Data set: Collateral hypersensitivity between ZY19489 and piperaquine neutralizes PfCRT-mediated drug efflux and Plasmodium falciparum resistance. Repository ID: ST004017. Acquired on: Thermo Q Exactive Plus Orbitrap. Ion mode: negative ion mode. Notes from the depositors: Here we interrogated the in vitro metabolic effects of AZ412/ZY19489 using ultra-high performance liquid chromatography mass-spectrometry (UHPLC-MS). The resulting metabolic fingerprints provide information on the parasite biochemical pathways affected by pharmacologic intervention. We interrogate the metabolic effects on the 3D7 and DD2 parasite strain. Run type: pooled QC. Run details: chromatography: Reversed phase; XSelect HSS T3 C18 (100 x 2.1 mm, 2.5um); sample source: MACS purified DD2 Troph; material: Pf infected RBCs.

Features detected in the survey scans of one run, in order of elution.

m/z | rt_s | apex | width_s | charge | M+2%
202.113 | 914 | 3.8e5 | 8 | - | -
264.131 | 914 | 3.3e5 | 8 | 1 | 28
241.106 | 914 | 3.2e5 | 7 | - | -
139.077 | 914 | 1.9e5 | 12 | - | -
219.087 | 914 | 1.6e5 | 2 | - | -
333.192 | 914 | 1.4e5 | 8 | - | -
248.116 | 914 | 1.4e5 | 7 | - | -
245.120 | 914 | 9.6e4 | 11 | - | -
392.266 | 914 | 9.5e4 | 8 | - | -
272.151 | 914 | 7.5e4 | 57 | - | -
263.112 | 914 | 2.7e5 | 9 | - | -
167.071 | 914 | 2.3e5 | 7 | - | -
239.090 | 914 | 1.8e5 | 11 | - | -
358.224 | 914 | 1.7e5 | 9 | 1 | -
315.182 | 914 | 1.4e5 | 5 | - | -
226.072 | 914 | 8.5e4 | 6 | - | -
293.119 | 914 | 7.6e4 | 7 | - | -
260.100 | 915 | 1.4e5 | 6 | - | -
401.339 | 915 | 1.2e5 | 47 | - | -
316.213 | 915 | 9.7e4 | 15 | - | -
275.170 | 915 | 9.5e4 | 19 | - | -
113.097 | 915 | 8.5e4 | 10 | - | -
165.019 | 916 | 5.4e5 | 2 | - | -
261.096 | 916 | 2.9e5 | 7 | 1 | -
386.255 | 916 | 2.3e5 | 8 | 1 | -
384.240 | 916 | 2.2e5 | 6 | 1 | -
262.115 | 916 | 1.6e5 | 7 | - | -
219.087 | 916 | 2.3e5 | 2 | 1 | -
159.092 | 916 | 8.3e4 | 8 | - | -
157.073 | 916 | 6.8e4 | 9 | - | -
224.129 | 917 | 2.7e5 | 9 | 1 | -
258.135 | 917 | 2.2e5 | 13 | 1 | -
214.145 | 917 | 2.0e5 | 21 | - | -
242.213 | 917 | 1.0e5 | 15 | - | -
200.986 | 917 | 9.5e4 | 5 | - | -
186.077 | 917 | 4.0e5 | 11 | 1 | -
264.137 | 917 | 2.8e5 | 12 | 1 | -
242.140 | 917 | 2.7e5 | 26 | - | -
294.170 | 917 | 1.5e5 | 15 | - | -
180.103 | 917 | 1.0e5 | 33 | - | -
121.030 | 919 | 6.6e5 | 10 | - | -
198.114 | 919 | 4.0e5 | 33 | - | -
284.223 | 919 | 1.2e5 | 13 | - | -
238.072 | 919 | 7.3e4 | 7 | - | -
143.108 | 919 | 4.2e5 | 9 | - | -
345.276 | 919 | 2.2e5 | 9 | 1 | -
496.027 | 919 | 1.4e5 | 5 | - | -
272.117 | 920 | 1.1e5 | 4 | - | -
170.119 | 920 | 4.1e5 | 52 | - | -
302.052 | 920 | 3.8e5 | 6 | 1 | -
203.093 | 920 | 1.9e5 | 14 | - | -
169.062 | 920 | 1.5e5 | 6 | - | -
342.045 | 920 | 1.1e5 | 6 | - | -
159.106 | 920 | 9.6e4 | 6 | - | -
214.109 | 920 | 7.4e4 | 18 | - | -
191.093 | 921 | 3.2e5 | 11 | 1 | -
197.082 | 921 | 1.4e5 | 14 | - | -
286.130 | 921 | 7.9e4 | 8 | - | -
244.119 | 921 | 6.9e4 | 36 | - | -
455.229 | 921 | 3.9e5 | 6 | 1 | -
303.193 | 921 | 1.6e5 | 14 | 1 | -
453.213 | 921 | 1.3e5 | 5 | 1 | -
154.051 | 921 | 6.7e4 | 7 | - | -
457.245 | 922 | 6.3e5 | 6 | 1 | -
123.624 | 922 | 2.9e5 | 6 | - | -
219.087 | 922 | 1.6e5 | 3 | - | -
439.159 | 922 | 1.4e5 | 5 | - | -
360.130 | 922 | 1.3e5 | 6 | - | -
495.081 | 922 | 1.2e5 | 8 | - | -
130.944 | 922 | 1.2e5 | 18 | - | -
212.129 | 922 | 1.2e5 | 65 | - | -
344.136 | 922 | 1.1e5 | 5 | - | -
191.020 | 922 | 7.7e4 | 5 | - | -
401.182 | 922 | 7.4e4 | 6 | - | -
337.147 | 922 | 6.8e4 | 5 | - | -
216.051 | 922 | 6.7e4 | 6 | - | -
385.187 | 923 | 3.1e5 | 5 | 1 | -
481.085 | 923 | 3.0e5 | 6 | 1 | -
323.131 | 923 | 2.3e5 | 6 | 1 | 31
212.093 | 923 | 1.4e5 | 12 | - | -
603.262 | 923 | 1.2e5 | 5 | - | -
395.111 | 923 | 1.1e5 | 6 | - | -
480.088 | 923 | 7.9e4 | 6 | - | -
322.135 | 923 | 6.7e4 | 6 | - | -
191.090 | 923 | 1.2e5 | 6 | - | -
305.197 | 923 | 7.6e4 | 5 | - | -
189.094 | 924 | 2.2e5 | 7 | - | -
166.087 | 924 | 1.5e5 | 11 | - | -
250.115 | 924 | 1.4e5 | 10 | - | -
374.255 | 924 | 1.3e5 | 8 | 1 | -
235.097 | 924 | 1.3e5 | 5 | - | -
258.208 | 924 | 1.1e5 | 9 | - | -
442.209 | 924 | 6.6e5 | 4 | 1 | -
227.090 | 924 | 1.0e5 | 8 | - | -
450.083 | 924 | 8.5e4 | 5 | - | -
251.112 | 925 | 2.8e5 | 9 | - | -
226.070 | 925 | 1.7e5 | 6 | - | -
219.087 | 925 | 1.5e5 | 4 | - | -
230.140 | 925 | 1.0e5 | 13 | - | -
259.097 | 925 | 1.0e5 | 6 | - | -
204.124 | 925 | 8.0e4 | 18 | - | -
215.093 | 926 | 1.9e5 | 7 | 1 | -
116.072 | 926 | 9.0e4 | 8 | - | -
152.072 | 926 | 8.0e4 | 11 | - | -
186.114 | 926 | 4.0e5 | 10 | 1 | -
181.124 | 926 | 1.4e5 | 7 | - | -
157.051 | 927 | 8.3e4 | 8 | - | -
184.134 | 929 | 1.0e5 | 12 | - | -
168.103 | 929 | 3.3e5 | 5 | 1 | -
188.093 | 929 | 2.4e5 | 5 | - | -
261.135 | 929 | 1.5e5 | 6 | - | -
632.096 | 929 | 9.2e4 | 6 | 1 | -
214.969 | 929 | 8.0e4 | 6 | - | -
304.553 | 930 | 2.2e5 | 4 | 2 | -
218.031 | 930 | 1.0e5 | 7 | - | -
219.088 | 930 | 1.7e5 | 2 | - | -
142.087 | 930 | 1.2e5 | 5 | - | -
230.103 | 930 | 1.1e5 | 4 | - | -
328.250 | 930 | 9.5e4 | 9 | - | -
240.124 | 930 | 8.6e4 | 41 | - | -
503.960 | 933 | 2.6e5 | 6 | 1 | -
657.942 | 933 | 1.9e5 | 6 | 1 | 5
465.983 | 935 | 6.5e5 | 6 | 1 | 2
359.125 | 935 | 7.8e4 | 6 | - | -
579.028 | 935 | 2.7e5 | 5 | 1 | 5
333.112 | 936 | 4.0e5 | 9 | 1 | 32
481.085 | 936 | 1.5e5 | 9 | 1 | -
323.131 | 936 | 1.3e5 | 9 | 1 | 30
457.245 | 936 | 9.5e4 | 9 | 1 | -
495.081 | 937 | 8.5e4 | 9 | 1 | -
385.187 | 937 | 7.1e4 | 9 | 1 | -
463.188 | 937 | 7.1e4 | 10 | 1 | -
627.123 | 937 | 3.6e5 | 5 | 1 | 5
603.262 | 937 | 1.1e5 | 7 | 1 | 8
300.218 | 939 | 1.0e5 | 7 | 1 | -
543.966 | 940 | 1.7e5 | 5 | 1 | -
697.948 | 940 | 8.6e4 | 6 | 1 | -
418.956 | 940 | 6.7e4 | 14 | - | -
264.943 | 941 | 1.1e5 | 6 | - | -
523.988 | 941 | 7.6e4 | 7 | 1 | -
286.166 | 942 | 2.7e5 | 12 | 1 | -
303.193 | 943 | 2.7e5 | 11 | 1 | -
787.944 | 943 | 1.7e5 | 5 | 1 | -
388.945 | 943 | 1.6e5 | 5 | 1 | -
462.899 | 943 | 1.3e5 | 9 | - | -
552.893 | 943 | 5.2e5 | 5 | 1 | 4
362.920 | 943 | 2.9e5 | 6 | - | -
706.876 | 943 | 1.4e5 | 5 | 1 | -
534.197 | 943 | 8.7e4 | 6 | 1 | -
402.995 | 944 | 1.4e5 | 6 | 1 | -
796.872 | 944 | 1.4e5 | 4 | 1 | -
290.949 | 944 | 1.1e5 | 5 | - | -
538.897 | 944 | 6.9e4 | 5 | - | -
770.904 | 944 | 1.1e5 | 6 | 1 | -
504.944 | 945 | 2.9e5 | 8 | 1 | 4
658.926 | 945 | 2.6e5 | 7 | 1 | 5
264.922 | 945 | 9.0e4 | 4 | - | -
264.962 | 945 | 8.0e4 | 5 | - | -
580.929 | 945 | 7.3e4 | 8 | - | -
282.148 | 945 | 3.6e5 | 11 | 1 | 32
264.959 | 945 | 1.8e5 | 6 | - | -
508.977 | 945 | 8.1e4 | 7 | 1 | -
306.192 | 945 | 6.8e4 | 15 | - | -
350.180 | 946 | 9.8e4 | 7 | 1 | -
400.945 | 949 | 6.6e5 | 5 | 1 | 3
771.949 | 949 | 4.8e5 | 8 | 1 | 7
272.168 | 949 | 6.9e4 | 28 | 1 | -
744.085 | 950 | 2.1e5 | 6 | 1 | 6
547.733 | 950 | 1.3e5 | 7 | 2 | -
357.276 | 950 | 9.7e4 | 13 | 1 | -
784.151 | 950 | 8.7e4 | 6 | 1 | -
314.234 | 950 | 7.6e4 | 8 | 1 | -
506.071 | 951 | 1.4e5 | 4 | - | -
505.902 | 951 | 9.8e4 | 2 | - | -
426.023 | 952 | 7.7e4 | 6 | - | -
603.956 | 953 | 5.5e5 | 6 | 1 | 6
524.961 | 953 | 4.2e5 | 5 | 1 | -
778.460 | 953 | 1.6e5 | 5 | 1 | -
703.935 | 953 | 1.3e5 | 11 | - | -
621.930 | 953 | 9.7e4 | 7 | - | -
525.462 | 953 | 9.5e4 | 5 | 2 | -
418.245 | 953 | 7.3e4 | 5 | 1 | -
274.130 | 953 | 7.0e4 | 10 | - | -
778.962 | 953 | 7.0e4 | 5 | 2 | -
620.427 | 953 | 2.1e5 | 6 | 1 | -
366.929 | 953 | 1.5e5 | 7 | 2 | -
646.882 | 953 | 1.1e5 | 6 | 1 | -
513.973 | 953 | 8.0e4 | 8 | 1 | -
734.865 | 956 | 3.4e5 | 8 | 1 | 4
300.255 | 956 | 1.8e5 | 22 | - | -
411.396 | 956 | 9.9e4 | 10 | 1 | -
293.140 | 956 | 9.5e4 | 7 | - | -
313.130 | 956 | 1.4e5 | 7 | 1 | -
502.966 | 956 | 6.9e4 | 7 | 1 | -
373.151 | 957 | 1.3e5 | 8 | - | -
392.264 | 961 | 2.2e5 | 7 | 1 | -
391.268 | 961 | 9.9e4 | 7 | 1 | 35
415.355 | 963 | 2.5e5 | 18 | 1 | 3
266.104 | 963 | 6.8e4 | 6 | 1 | -
343.261 | 964 | 8.5e4 | 14 | 1 | -
361.271 | 965 | 4.1e5 | 11 | 1 | 2
347.256 | 965 | 1.2e5 | 10 | 1 | -
275.070 | 967 | 6.7e4 | 6 | 1 | -
256.229 | 968 | 2.9e5 | 8 | 1 | -
528.237 | 968 | 8.5e4 | 7 | 2 | -
428.132 | 969 | 8.5e4 | 9 | 2 | -
343.140 | 974 | 2.3e5 | 7 | 1 | -
333.112 | 974 | 8.2e4 | 6 | 1 | 31
272.114 | 977 | 2.4e5 | 7 | 1 | -
652.212 | 977 | 1.7e5 | 7 | 1 | 6
260.187 | 979 | 1.0e5 | 19 | - | -
340.261 | 981 | 7.0e4 | 9 | 1 | 16
371.060 | 982 | 5.1e5 | 6 | 1 | 4
399.324 | 982 | 2.3e5 | 14 | 1 | -
270.208 | 982 | 2.2e5 | 10 | 1 | -
356.209 | 982 | 1.4e5 | 10 | 1 | -
385.308 | 982 | 1.3e5 | 10 | 1 | -
270.135 | 986 | 1.6e5 | 8 | 1 | -
254.213 | 986 | 1.3e5 | 9 | 1 | -
268.229 | 986 | 1.1e5 | 9 | 1 | -
300.218 | 986 | 9.8e4 | 15 | - | -
262.038 | 986 | 3.7e5 | 18 | - | -
263.035 | 986 | 2.4e5 | 18 | - | -
261.042 | 986 | 2.3e5 | 18 | - | -
306.046 | 986 | 8.7e4 | 19 | - | -
260.046 | 986 | 7.5e4 | 20 | - | -
305.049 | 986 | 6.9e4 | 18 | - | -
293.080 | 987 | 2.0e5 | 5 | 1 | -
364.214 | 987 | 1.9e5 | 6 | 1 | -
382.224 | 987 | 8.0e4 | 6 | 1 | -
378.229 | 987 | 7.8e4 | 5 | 1 | -
298.239 | 988 | 1.2e5 | 10 | 1 | -
256.120 | 989 | 8.0e4 | 32 | - | -
292.139 | 990 | 7.0e4 | 7 | - | -
397.308 | 991 | 1.5e5 | 10 | 1 | -
316.141 | 991 | 1.3e5 | 10 | 1 | -
284.224 | 991 | 1.1e5 | 16 | 1 | -
273.182 | 993 | 8.3e4 | 9 | 1 | -
415.319 | 994 | 1.0e5 | 12 | 1 | -
250.182 | 995 | 9.5e4 | 9 | 1 | -
285.255 | 996 | 9.8e4 | 14 | - | -
358.224 | 997 | 1.1e5 | 16 | 1 | -
594.006 | 997 | 1.0e5 | 7 | 1 | -
515.407 | 997 | 7.0e4 | 8 | 1 | -
432.261 | 998 | 8.6e4 | 7 | 1 | -
388.271 | 999 | 1.9e5 | 10 | - | -
341.195 | 999 | 1.1e5 | 5 | 1 | 13
317.120 | 999 | 1.0e5 | 9 | - | -
333.193 | 999 | 9.6e4 | 9 | 1 | -
357.049 | 999 | 9.5e4 | 7 | 1 | -
273.113 | 999 | 4.9e5 | 9 | 1 | 16
265.127 | 999 | 4.3e5 | 10 | 1 | -
272.117 | 999 | 3.6e5 | 8 | 1 | 19
327.199 | 999 | 3.0e5 | 6 | 1 | -
264.131 | 999 | 2.1e5 | 10 | 1 | 19
316.124 | 999 | 1.0e5 | 8 | - | -
271.121 | 999 | 9.5e4 | 8 | - | -
287.129 | 999 | 8.5e4 | 9 | 1 | -
326.203 | 999 | 7.4e4 | 6 | - | -
535.085 | 1001 | 3.2e5 | 7 | 2 | -
296.187 | 1001 | 2.7e5 | 9 | 1 | -
517.423 | 1001 | 1.9e5 | 7 | 1 | 6
446.350 | 1001 | 7.9e4 | 7 | 1 | -
392.265 | 1003 | 1.3e5 | 12 | - | -
261.135 | 1004 | 1.3e5 | 8 | 1 | -
256.156 | 1006 | 1.7e5 | 9 | 1 | -
395.292 | 1006 | 6.8e4 | 14 | 1 | -
300.218 | 1007 | 1.0e5 | 10 | 1 | -
282.148 | 1007 | 2.4e5 | 9 | 1 | 30
360.182 | 1007 | 1.8e5 | 10 | 1 | 9
359.186 | 1007 | 1.3e5 | 10 | 1 | 16
272.168 | 1008 | 8.6e4 | 14 | - | -
292.177 | 1008 | 7.8e4 | 10 | 1 | -
264.245 | 1009 | 7.1e4 | 12 | 1 | -
387.287 | 1010 | 8.5e4 | 10 | - | -
287.198 | 1011 | 3.7e5 | 13 | 1 | -
300.182 | 1011 | 8.4e4 | 11 | 1 | -
268.229 | 1015 | 1.8e5 | 20 | 1 | -
357.313 | 1016 | 4.9e5 | 26 | 1 | 2
393.290 | 1016 | 6.8e4 | 22 | 1 | 25
259.167 | 1018 | 3.7e5 | 14 | 1 | -
808.120 | 1019 | 1.7e5 | 7 | 1 | 6
359.126 | 1020 | 1.7e5 | 6 | 1 | -
328.250 | 1020 | 7.0e4 | 9 | 1 | -
279.107 | 1022 | 7.0e4 | 7 | - | -
413.339 | 1024 | 1.1e5 | 14 | 1 | -
294.133 | 1026 | 1.4e5 | 8 | - | -
459.309 | 1026 | 7.3e4 | 8 | 1 | -
317.158 | 1026 | 3.6e5 | 9 | 1 | 26
634.322 | 1028 | 5.3e5 | 9 | 1 | 7
302.198 | 1029 | 3.2e5 | 16 | 1 | -
326.198 | 1029 | 1.7e5 | 11 | 1 | -
345.276 | 1031 | 1.6e5 | 15 | 1 | -
285.255 | 1031 | 2.0e5 | 14 | 1 | -
355.261 | 1032 | 3.9e5 | 10 | 1 | 2
258.135 | 1035 | 1.5e5 | 11 | 1 | -
358.224 | 1036 | 1.5e5 | 8 | 1 | -
254.140 | 1038 | 4.3e5 | 7 | 1 | -
268.120 | 1038 | 2.5e5 | 6 | 1 | -
392.264 | 1038 | 1.8e5 | 7 | 1 | -
401.339 | 1038 | 1.0e5 | 17 | 1 | -
391.268 | 1038 | 9.8e4 | 7 | 1 | 29
404.287 | 1039 | 9.4e4 | 10 | - | -
434.272 | 1040 | 7.9e4 | 8 | 1 | -
268.192 | 1041 | 1.1e5 | 9 | 1 | -
459.381 | 1042 | 1.0e5 | 6 | 1 | -
503.388 | 1042 | 8.3e4 | 8 | 1 | -
250.182 | 1042 | 8.2e4 | 8 | 1 | -
382.258 | 1042 | 7.9e4 | 8 | - | -
317.245 | 1043 | 2.3e5 | 7 | 1 | -
303.193 | 1044 | 9.0e4 | 11 | 1 | -
529.423 | 1044 | 1.6e5 | 6 | 1 | -
324.255 | 1045 | 2.4e5 | 8 | 1 | -
342.229 | 1046 | 3.1e5 | 9 | 1 | -
403.282 | 1046 | 1.3e5 | 6 | - | -
274.166 | 1046 | 6.5e5 | 8 | 1 | -
264.138 | 1046 | 2.1e5 | 8 | 1 | 32
388.271 | 1046 | 8.2e4 | 8 | 1 | -
310.239 | 1047 | 6.2e5 | 7 | 1 | 2
282.208 | 1047 | 1.9e5 | 10 | 1 | -
294.170 | 1047 | 1.4e5 | 9 | 1 | -
362.178 | 1047 | 8.1e4 | 9 | - | -
361.181 | 1047 | 6.8e4 | 8 | - | -
499.413 | 1048 | 1.9e5 | 7 | 1 | -
429.371 | 1048 | 1.3e5 | 14 | 1 | -
332.262 | 1049 | 2.1e5 | 13 | 1 | 10
376.269 | 1049 | 1.9e5 | 12 | 1 | -
351.266 | 1049 | 1.3e5 | 10 | 1 | -
375.273 | 1050 | 9.1e4 | 11 | 1 | 36
352.248 | 1050 | 7.1e4 | 13 | 1 | -
261.135 | 1051 | 1.8e5 | 8 | 1 | -
660.246 | 1051 | 1.0e5 | 7 | 1 | -
264.034 | 1052 | 8.1e4 | 69 | - | -
445.700 | 1054 | 1.2e5 | 7 | 2 | -
256.120 | 1055 | 2.6e5 | 8 | 1 | -
892.408 | 1055 | 2.4e5 | 7 | 1 | 11
483.418 | 1055 | 8.8e4 | 6 | 1 | -
252.125 | 1055 | 1.6e5 | 7 | 1 | -
316.141 | 1056 | 1.2e5 | 7 | 1 | -
357.240 | 1056 | 1.1e5 | 9 | 1 | -
254.104 | 1057 | 7.6e4 | 7 | - | -
278.177 | 1057 | 4.0e5 | 16 | - | -
271.240 | 1059 | 1.8e5 | 9 | 1 | -
334.186 | 1059 | 1.3e5 | 7 | 1 | -
333.190 | 1059 | 7.1e4 | 6 | - | -
270.135 | 1059 | 4.3e5 | 12 | 1 | -
350.921 | 1059 | 2.1e5 | 71 | - | -
331.261 | 1059 | 1.1e5 | 9 | - | -
258.135 | 1060 | 4.4e5 | 8 | 1 | -
339.302 | 1060 | 2.3e5 | 9 | 1 | -
397.308 | 1060 | 2.1e5 | 16 | 1 | -
375.279 | 1060 | 1.9e5 | 8 | 1 | 30
258.171 | 1060 | 1.6e5 | 14 | - | -
385.308 | 1061 | 2.7e5 | 8 | 1 | -
274.130 | 1062 | 1.2e5 | 7 | 1 | -
359.256 | 1062 | 2.1e5 | 13 | 1 | -
332.209 | 1062 | 1.2e5 | 7 | 1 | -
286.203 | 1062 | 7.1e4 | 11 | 1 | -
250.182 | 1064 | 3.6e5 | 7 | 1 | -
288.146 | 1064 | 2.6e5 | 6 | 1 | -
293.140 | 1064 | 2.9e5 | 7 | 1 | -
301.214 | 1064 | 1.2e5 | 10 | 1 | -
269.188 | 1064 | 1.1e5 | 11 | 1 | -
289.128 | 1064 | 1.1e5 | 5 | - | -
379.297 | 1064 | 9.9e4 | 7 | 1 | -
321.183 | 1064 | 9.4e4 | 7 | 1 | -
277.193 | 1064 | 8.8e4 | 8 | 1 | -
338.198 | 1065 | 2.1e5 | 7 | 1 | -
273.171 | 1065 | 6.8e4 | 8 | 1 | -
529.014 | 1067 | 2.4e5 | 6 | 1 | -
294.133 | 1067 | 8.7e4 | 6 | 1 | -
435.053 | 1067 | 8.1e4 | 6 | 1 | -
318.154 | 1068 | 4.4e5 | 6 | 1 | 4
439.282 | 1068 | 2.6e5 | 5 | 1 | -
317.158 | 1068 | 2.2e5 | 6 | 1 | 26
334.149 | 1068 | 1.6e5 | 6 | 1 | -
333.153 | 1068 | 7.4e4 | 6 | - | -
455.277 | 1068 | 1.0e5 | 6 | 1 | -
422.303 | 1068 | 7.4e4 | 5 | 1 | -
253.156 | 1069 | 1.1e5 | 7 | 1 | -
260.187 | 1069 | 8.2e4 | 18 | - | -
307.240 | 1069 | 6.8e4 | 6 | - | -
356.208 | 1070 | 2.7e5 | 7 | 1 | -
457.402 | 1070 | 1.2e5 | 10 | 1 | -
328.250 | 1070 | 8.2e4 | 7 | 1 | -
266.213 | 1071 | 1.1e5 | 6 | 1 | -
352.248 | 1071 | 7.5e4 | 6 | - | -
332.262 | 1071 | 2.5e5 | 6 | 1 | -
376.269 | 1071 | 1.0e5 | 6 | - | -
281.224 | 1071 | 6.7e4 | 7 | - | -
260.151 | 1073 | 4.8e5 | 5 | 1 | -
286.130 | 1073 | 1.4e5 | 5 | 1 | -
338.271 | 1073 | 3.7e5 | 5 | 1 | -
333.173 | 1074 | 1.6e5 | 2 | - | -
700.314 | 1074 | 1.1e5 | 6 | 1 | -
261.135 | 1074 | 4.3e5 | 5 | 1 | -
282.244 | 1074 | 3.1e5 | 5 | 1 | -
338.023 | 1074 | 6.8e4 | 5 | - | -
530.174 | 1075 | 4.8e5 | 4 | 1 | 35
302.161 | 1075 | 1.0e5 | 22 | - | -
